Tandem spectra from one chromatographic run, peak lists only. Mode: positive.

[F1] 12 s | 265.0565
Product m/z          RA
     61.040         6.8
     84.044         2.1
     84.960        16.9
     98.987         5.3
    101.986         4.4
    102.970         4.1
    116.997         8.6
    129.066         2.4
    130.050        14.1
    135.008         6.4
    144.992        36.1
    151.075         5.9
    163.003       100.0
    177.967         8.7
    181.013        11.8
    195.978         3.8
    201.007         2.2
    205.024        13.6
    210.005         5.3

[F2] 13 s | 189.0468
Product m/z          RA
    101.020         4.7
    118.046         7.4
    119.030        39.0
    120.031         2.0
    129.014         8.0
    136.057         2.9
    137.041        20.6
    147.025       100.0
    148.026         7.3
    161.052        19.6
    165.036        26.4
    166.037         2.0
    179.063        11.2

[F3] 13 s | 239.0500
Product m/z          RA
     70.065         4.9
     84.960        10.6
     89.060         2.3
    102.970         2.3
    114.066         2.3
    118.046         5.1
    119.030         3.1
    136.057         2.3
    136.996        14.3
    143.041         6.7
    155.007        15.2
    161.052       100.0
    162.053         7.1
    165.102         3.9
    177.967         2.9
    179.018        40.1
    179.062        51.1
    180.019         3.0
    180.063         4.2
    192.985        12.1
    197.029        47.8
    198.029         4.2
    216.001         2.2
    216.951         5.5
    234.962         7.4

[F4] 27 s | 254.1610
Product m/z          RA
     70.065         5.1
     81.034         5.7
     83.061        10.6
     84.081        14.1
     88.039         9.0
    114.066         6.2
    125.071         2.9
    126.091         3.3
    130.086         4.8
    142.086         3.3
    148.112         5.5
    150.103        10.1
    166.134         3.7
    167.070         5.6
    167.118         8.9
    176.070         3.7
    182.067         6.3
    188.070         5.7
    194.129        14.0
    195.113       100.0
    196.116         5.7
    206.081         2.9
    209.165         4.2
    212.139         7.2
    218.081         2.9
    237.086         3.8
    237.135         6.6
    254.159        79.2

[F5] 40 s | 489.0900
Product m/z          RA
     69.034         4.2
     85.028         4.8
     86.096         3.6
    121.028        17.6
    132.077         4.0
    142.842         3.1
    147.047        27.6
    185.128         4.4
    197.013         7.1
    208.028        18.3
    226.039        92.1
    233.961         5.9
    244.049        20.9
    252.017        43.8
    266.009         3.5
    270.028       100.0
    277.115         5.4
    308.992        13.1
    310.000         5.4
    328.049        13.2
    346.060         4.2
    354.030        31.3
    359.092        18.1
    372.039         7.2
    429.060        48.5
    429.723         3.5
    430.064         5.3
    447.071        20.5

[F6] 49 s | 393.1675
Product m/z          RA
    114.066         3.5
    121.028         2.2
    144.081         3.1
    146.060        20.9
    149.023         4.4
    150.026         2.1
    159.092         2.8
    188.071       100.0
    189.074         5.1
    205.097        25.0
    248.974         3.3
    290.997         2.1
    309.181         3.3

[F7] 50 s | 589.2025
Product m/z          RA
    146.060        18.6
    159.092         3.2
    188.071       100.0
    189.074         5.2
    205.097        36.1
    206.101         2.3
    211.058         4.3

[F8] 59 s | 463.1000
Product m/z          RA
     86.097         6.8
     98.976        42.9
     98.987        13.5
    108.866         5.8
    116.986        70.9
    116.997        15.4
    134.996       100.0
    135.008        31.5
    143.031        55.6
    145.813         6.3
    148.140         5.9
    155.070         9.2
    188.071        67.5
    195.033        34.0
    205.097        26.4
    213.043        52.1
    227.091        11.1
    237.042        13.0
    239.036        42.9
    255.059         6.5
    257.043        29.2
    278.100         7.9
    343.083        32.3
    343.127        34.9

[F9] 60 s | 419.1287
Product m/z          RA
     61.040       100.0
    114.066         7.7
    137.060        20.6
    146.060         2.4
    147.044         2.4
    179.070         2.4
    183.065         5.0
    188.071        21.1
    205.097         4.6
    257.034         6.1
    299.043         7.6

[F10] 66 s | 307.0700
Product m/z          RA
     74.006         4.5
     85.029         6.0
    123.044         4.6
    131.049        11.8
    143.070         2.6
    146.092         2.5
    149.060        62.6
    150.063        11.0
    162.022         9.4
    163.075        29.1
    164.078         2.2
    191.070       100.0
    192.074        21.3
    209.081        95.9
    210.084        22.3
    226.108         5.2
    227.029         5.2
    229.016         7.8
    243.032         7.0
    253.016         2.2
    271.026         2.4
    289.037        24.5
    290.040         6.5

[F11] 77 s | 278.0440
Product m/z          RA
     56.965         8.6
     61.040         3.5
     93.070         3.4
    105.034         6.7
    120.011         4.2
    120.081         5.1
    122.027         2.8
    130.050         2.9
    132.066         4.1
    135.008         4.6
    148.060         3.6
    185.107        10.3
    188.070         3.3
    192.033        30.5
    210.044       100.0
    211.047         6.2
    228.054        22.6
    231.113        16.4
    232.096         2.6
    232.117         5.1
    236.023        47.8
    237.026         3.1
    242.085         2.6
    252.065         3.0
    254.033        84.9
    255.036         5.3
    272.044         5.0
    278.045         3.5

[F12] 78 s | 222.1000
Product m/z          RA
     60.045         2.2
     61.040        17.5
     85.028         2.4
     95.049         3.5
     97.028         2.5
    105.033        89.2
    106.037        11.5
    132.969         2.4
    147.044        12.7
    149.996         2.1
    165.064       100.0
    166.072        12.7
    171.126         2.4
    180.065         5.4
    194.092        16.0
    204.087         3.8
    222.099        32.6

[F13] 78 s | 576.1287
Product m/z          RA
     56.965         2.5
    192.033        36.3
    210.044        99.7
    211.047         3.8
    218.011         4.3
    228.054        18.6
    236.023        63.6
    237.026         3.1
    254.033       100.0
    255.037         4.9
    272.044         4.6
    327.101        30.2
    328.104         2.8
    345.112         4.9
    353.081         8.2
    358.059         2.1
    371.092         2.8
    397.070        78.0
    398.074         7.6
    415.081        29.0
    416.084         3.1

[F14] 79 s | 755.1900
Product m/z          RA
    192.033        17.7
    210.044        62.3
    218.012         2.6
    228.054        12.9
    236.023        51.3
    254.033        83.2
    272.044         6.3
    327.101        23.8
    328.104         2.6
    353.082         6.3
    397.071       100.0
    398.075         8.7
    415.081        41.3

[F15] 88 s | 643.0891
Product m/z          RA
     81.960         6.3
    105.034        54.5
    180.066        14.2
    210.044        24.5
    212.871         5.7
    223.028        45.0
    236.023        49.6
    241.038        39.9
    254.033        74.5
    302.984        41.2
    320.995        28.2
    368.340         6.8
    384.074       100.0
    384.898         7.9
    385.075         6.9
    402.086         7.8
    464.033        31.8

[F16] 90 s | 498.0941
Product m/z          RA
     91.054         3.2
    118.065         3.0
    130.049         2.9
    157.990        17.3
    165.000         4.4
    173.986         3.0
    175.017        23.0
    176.000         4.4
    200.995         3.6
    208.005        20.9
    213.123         5.4
    230.025         3.5
    232.041        11.9
    234.021       100.0
    265.114         3.8
    273.031        14.1
    274.039        42.2
    275.047        71.1
    276.031        11.8
    293.057        87.5
    294.061         3.0
    307.037        40.5
    319.037        35.7
    411.102         5.2

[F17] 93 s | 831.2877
Product m/z          RA
    116.002         3.5
    134.012         3.4
    142.017         6.4
    160.028        10.2
    192.033         6.9
    206.049         7.0
    210.045         2.8
    227.070         3.1
    259.075       100.0
    260.055         5.6
    260.079         3.4
    277.085        71.4
    278.089         4.8
    344.128        13.1
    395.125         2.8
    479.197         4.1
    523.185         3.6
    567.176        19.5
    568.177         3.4

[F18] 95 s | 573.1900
Product m/z          RA
    130.050        11.6
    173.030         5.2
    191.040         2.4
    241.093         2.5
    265.093        19.8
    265.118         2.2
    291.072         3.9
    307.086         6.6
    309.081       100.0
    309.140         6.7
    310.085         6.2
    553.185         2.1

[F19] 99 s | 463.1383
Product m/z          RA
     97.991         9.1
    116.002        13.1
    120.134         2.1
    129.970         2.3
    134.012        11.2
    188.038         2.7
    206.049        22.8
    217.037         4.4
    218.049        10.6
    224.059         8.8
    236.059         3.8
    248.059         2.8
    259.075       100.0
    260.059         9.0
    261.062         2.4
    263.882         2.3
    277.086        65.4
    321.076        14.2
    404.188         2.4
    419.148         5.4
    463.137        16.4

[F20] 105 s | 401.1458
Product m/z          RA
     54.002         2.2
     61.040         2.3
     70.066        11.9
     97.991         6.4
    116.002        11.3
    134.013         6.0
    141.017         3.6
    142.017         3.0
    152.022         2.9
    160.028         3.4
    164.071        14.3
    170.049         3.7
    188.060         2.9
    214.075         5.2
    229.155         5.1
    237.090        39.6
    252.057         3.8
    255.101       100.0
    256.085         4.6
    273.111        26.3
    281.080         3.7
    287.099         4.4
    290.086         3.2
    293.694         2.9
    297.123        13.7
    299.091        19.9
    341.114        15.4

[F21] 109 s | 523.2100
Product m/z          RA
     62.037         3.2
     83.976         3.1
     97.991         6.2
    104.120         3.2
    116.002        22.4
    134.012        14.1
    142.017         5.1
    160.028        19.2
    170.049         5.3
    186.192         3.3
    188.060        14.1
    214.075         5.1
    227.070        13.1
    237.091        45.9
    255.102       100.0
    262.039         3.6
    265.115        14.7
    273.112        18.8
    304.098         3.4
    305.116         3.5
    322.144        40.4
    323.127         5.5
    498.397         4.0
    523.207         5.6

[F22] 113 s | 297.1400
Product m/z          RA
     61.040       100.0
     72.081         2.4
    114.066         4.4
    121.028         3.2
    126.022         3.7
    136.062        13.3
    145.028         2.3
    177.055        21.3
    192.138         2.7
    204.176         2.1

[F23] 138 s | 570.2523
Product m/z          RA
     70.065         2.9
    123.053         2.8
    151.048         2.5
    152.032         2.8
    169.059         2.7
    198.052         2.1
    225.066         2.0
    267.131        22.3
    281.088         2.7
    297.088         8.1
    309.084        10.6
    325.125         2.6
    326.111       100.0
    327.114         6.4

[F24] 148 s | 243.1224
Product m/z          RA
     61.040        10.8
     69.070        64.6
     79.054        15.9
     81.034        18.5
     84.044        20.0
     91.054        18.1
     97.065        23.7
    102.055        12.0
    109.028        32.3
    111.044        13.5
    117.070        12.5
    119.085        48.9
    125.060       100.0
    130.050        50.6
    133.101        28.9
    137.096        16.5
    143.070        64.6
    143.084        10.8
    147.080        29.1
    148.060        22.4
    161.096        75.0
    165.091        38.6
    179.106        38.5
    183.102        26.3
    189.091        48.7
    207.102        39.4
    225.112        86.9
    243.121        53.9

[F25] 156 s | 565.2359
Product m/z          RA
     70.065         5.0
    123.053         2.1
    130.050         3.9
    279.131        27.6
    283.115       100.0
    284.117         6.3
    305.110        34.4
    309.130         7.0

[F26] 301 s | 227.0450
Product m/z          RA
     56.965         2.6
     84.960        38.5
     86.096         4.5
     91.054         4.3
     98.986        12.2
    100.112         3.7
    101.986         7.1
    102.970         9.7
    114.066        17.6
    116.997        11.5
    119.997         4.8
    120.981         4.5
    135.008        15.6
    143.996         2.6
    144.992        27.0
    145.101         2.3
    153.018         2.6
    162.007         4.8
    163.003       100.0
    167.070         3.8
    181.013        11.9
    186.018         3.1
    191.106         2.8

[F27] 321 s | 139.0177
Product m/z          RA
     56.965       100.0
     61.040        11.1
     72.937         4.1
     79.054         2.1
     82.065         2.7
     83.049         2.7
     89.964         2.4
     93.070         2.8
     94.065         2.9
     95.049         2.6
     96.008         2.6
     97.991         5.2
     98.024         2.1
     98.985         3.3
    108.015         2.7
    110.060         3.0
    111.055         3.1
    111.968         2.6
    113.964        20.9
    116.002         3.5
    116.972         6.2
    116.997         4.4
    121.040        20.7
    122.060         7.8
    131.974        16.0
    132.969         4.4
    135.007         7.2

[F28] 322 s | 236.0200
Product m/z          RA
     56.965         2.5
     74.931         8.2
     83.022        14.0
     83.049         2.6
     98.986        44.6
    111.044         7.7
    116.997        54.1
    134.023         3.2
    134.963         9.2
    135.007        49.2
    152.933         3.3
    152.974        84.5
    153.017         5.5
    158.023         2.4
    159.019        38.3
    170.944        14.9
    170.984        57.2
    172.076         3.0
    172.943         3.1
    176.034         3.2
    176.070         2.7
    177.029       100.0
    177.053         2.8
    194.996        15.1
    195.040        13.2
    200.046         2.5
    213.006         6.2
    218.081         3.7

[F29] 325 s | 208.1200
Product m/z          RA
     58.066         3.2
     84.960       100.0
    102.970        24.4
    120.081         2.3
    120.981         8.6
    125.986        12.5
    143.997        43.1
    149.059         3.6
    162.008         4.6
    167.057         8.6
    190.108        10.1

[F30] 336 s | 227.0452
Product m/z          RA
     56.965         2.1
     84.960        44.6
     86.097         4.1
     98.986        12.8
    100.112         3.2
    101.986         6.1
    102.970        10.4
    114.066         5.6
    114.956         2.3
    116.997        13.7
    117.980         5.2
    119.997         4.5
    120.981         5.6
    135.007        15.4
    144.992        25.7
    161.969         4.7
    162.007         3.4
    163.003       100.0
    167.070         3.6
    181.013        14.5
    186.018         4.4
    191.106         2.8

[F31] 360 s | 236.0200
Product m/z          RA
     74.931         3.2
     81.034         2.9
     83.022        15.3
     98.987        40.1
    110.060         2.6
    111.044         4.1
    116.997        45.4
    134.023         2.2
    134.963        11.4
    135.008        41.4
    152.933         8.6
    152.974        75.1
    153.018         2.3
    159.019        40.2
    170.944        29.4
    170.984        56.2
    172.942         3.3
    172.978         2.9
    175.989         2.1
    176.070         2.8
    177.030       100.0
    193.961         3.1
    193.999         2.1
    194.996        14.8
    195.040         8.8
    200.045         4.0
    213.006         8.5
    218.081         3.3

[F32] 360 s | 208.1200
Product m/z          RA
     58.066         2.4
     84.960       100.0
    102.970        22.7
    115.964         3.8
    117.960         2.2
    120.981         9.3
    125.986        14.4
    143.997        40.3
    149.059         3.3
    162.007         4.5
    167.013         2.1
    167.056         8.2
    190.108         8.5

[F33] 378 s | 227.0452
Product m/z          RA
     84.960        41.2
     86.060         2.2
     86.097         3.4
     98.987        10.4
    100.112         5.0
    101.986         8.2
    102.970         9.1
    114.066         6.6
    114.956         3.0
    115.964         2.3
    116.972         3.1
    116.997        14.3
    117.980         8.1
    119.975         4.0
    119.997         5.0
    120.981         4.7
    132.966         3.1
    135.008        17.1
    143.996         2.1
    144.992        27.9
    153.018         2.8
    161.970        10.2
    162.008         4.4
    163.003       100.0
    163.965         6.0
    167.070         2.7
    181.013        12.4
    186.018         6.4

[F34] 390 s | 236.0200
Product m/z          RA
     56.965         2.5
     74.931         3.8
     81.034         4.1
     83.022        18.8
     98.987        38.0
    111.044         8.3
    116.013         2.8
    116.997        39.2
    134.963        10.2
    135.008        45.4
    152.934        11.1
    152.974        73.7
    153.018         3.2
    159.019        37.9
    170.944        37.7
    170.984        57.8
    172.943        14.8
    172.977         8.5
    175.989         2.7
    176.070         6.4
    177.030       100.0
    188.956         2.8
    190.988         3.1
    194.996        14.6
    195.040         8.3
    200.045         3.3
    213.006         8.0
    218.082         3.9

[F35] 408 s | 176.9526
Product m/z          RA
     57.034         2.1
     69.034         2.2
     74.931         3.9
     76.928         2.5
     81.034         2.3
     84.960         3.2
     86.055         2.3
     94.900         9.1
     98.987         9.5
    116.997        10.1
    118.968         2.2
    130.065       100.0
    130.122         3.4
    131.060         2.2
    131.069        13.5
    131.086         3.1
    135.008        24.0
    135.055         3.7
    135.926        16.1
    136.049         3.9
    145.028         4.2
    146.962         2.8
    153.019         3.1
    153.937        52.5
    154.050         4.3
    160.087         2.9
    170.985         3.0
    171.947        15.0

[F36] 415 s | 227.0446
Product m/z          RA
     84.960        41.9
     98.986        11.0
    100.112         3.4
    101.986         7.0
    102.970        10.1
    114.066         9.9
    114.956        11.1
    115.964         6.9
    116.952         4.4
    116.972         9.1
    116.997        17.3
    117.980        27.0
    118.968         4.3
    119.975        10.8
    119.997         6.6
    120.981         4.2
    132.967         7.0
    135.008        16.9
    139.988         5.7
    140.996         4.4
    143.959         3.8
    144.992        29.6
    161.969        29.5
    162.008         4.7
    163.003       100.0
    163.965        11.3
    181.013        15.0
    186.018         5.2

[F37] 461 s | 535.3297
Product m/z          RA
     57.070         6.9
     61.925         4.8
     63.991         4.6
    156.140         4.9
    157.813         5.2
    162.889         5.9
    251.046        33.9
    307.109        46.9
    363.171       100.0
    364.174         7.1
    368.240         6.6
    406.136         5.4
    410.986         5.5
    419.236        34.0

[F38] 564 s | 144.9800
Product m/z          RA
     62.929        16.6
     98.096         2.0
    103.956        10.4
    121.966       100.0
    144.982         6.3

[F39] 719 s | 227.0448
Product m/z          RA
     84.960        51.2
     98.987        12.2
    101.986         6.4
    102.970        11.9
    114.956         8.2
    115.964         5.3
    116.952         3.5
    116.972         7.2
    116.997        16.1
    117.980        18.4
    118.967         3.1
    119.975         7.5
    119.997         5.8
    120.981         5.2
    132.967         4.5
    135.008        17.3
    139.988         3.3
    140.996         3.2
    143.959         3.2
    143.997         3.4
    144.992        29.1
    161.970        20.7
    162.007         9.8
    163.003       100.0
    163.941         4.0
    163.965         9.1
    181.013        12.0
    186.018         5.4

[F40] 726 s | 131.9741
Product m/z          RA
     56.965        14.6
     59.003         2.6
     61.040        10.9
     68.008        25.8
     72.937        22.1
     77.013        60.7
     77.999         3.8
     78.999         2.6
     79.018         3.0
     86.018         7.8
     87.004        27.7
     88.004       100.0
     89.002        44.4
     89.023         2.5
     90.948         8.9
     97.009        30.5
     98.007        14.0
     99.013         5.4
    100.014         2.7
    100.029         5.0
    108.958         2.3
    111.020         2.3
    113.964        26.9
    114.966         4.1
    115.964        21.8
    116.972         3.8
    117.959         9.0
    131.974        13.7

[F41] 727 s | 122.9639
Product m/z          RA
     56.965        33.5
     70.013        16.5
     79.018       100.0
     88.023        44.9

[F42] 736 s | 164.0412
Product m/z          RA
     61.040         9.8
     69.034         4.3
     72.937         7.9
     84.960        49.0
     90.948         4.9
     98.987         5.3
    102.970        11.9
    113.964        22.2
    116.952         4.9
    116.966         5.2
    116.997        10.4
    118.968        12.7
    119.975        14.4
    120.981         7.2
    122.060         5.3
    131.974         9.6
    132.969         5.4
    135.008        16.1
    136.076         4.3
    139.029         7.3
    139.982        11.7
    140.030         5.5
    140.972         8.1
    141.025       100.0
    141.959         4.6
    150.980         4.6
    159.969         7.4
    164.041        39.5

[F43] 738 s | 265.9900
Product m/z          RA
     55.935         4.1
     61.040         4.4
     84.960        10.6
     90.948        22.6
     90.971         4.5
    106.967         8.3
    124.977         4.5
    130.050        10.9
    134.961        14.4
    144.992        10.4
    148.989        12.8
    149.972        13.3
    152.972        10.2
    163.003        33.8
    166.999         8.2
    176.972        10.7
    177.967       100.0
    181.013         3.5
    191.995        16.5
    194.995        14.1
    195.978        36.8
    202.963         3.6
    205.962        10.6
    210.005        44.1
    223.971         8.4
    224.928         7.7
    237.909         6.8
    237.999         3.6

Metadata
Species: Homo sapiens
Mass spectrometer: Q Exactive
Preparation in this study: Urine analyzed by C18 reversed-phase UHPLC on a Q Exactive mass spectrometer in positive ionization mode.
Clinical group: type 1 diabetes
Material: urine
Method: C18 RP-UHPLC positive mode, Q Exactive
Project: SEED Grants - - Urine
MassIVE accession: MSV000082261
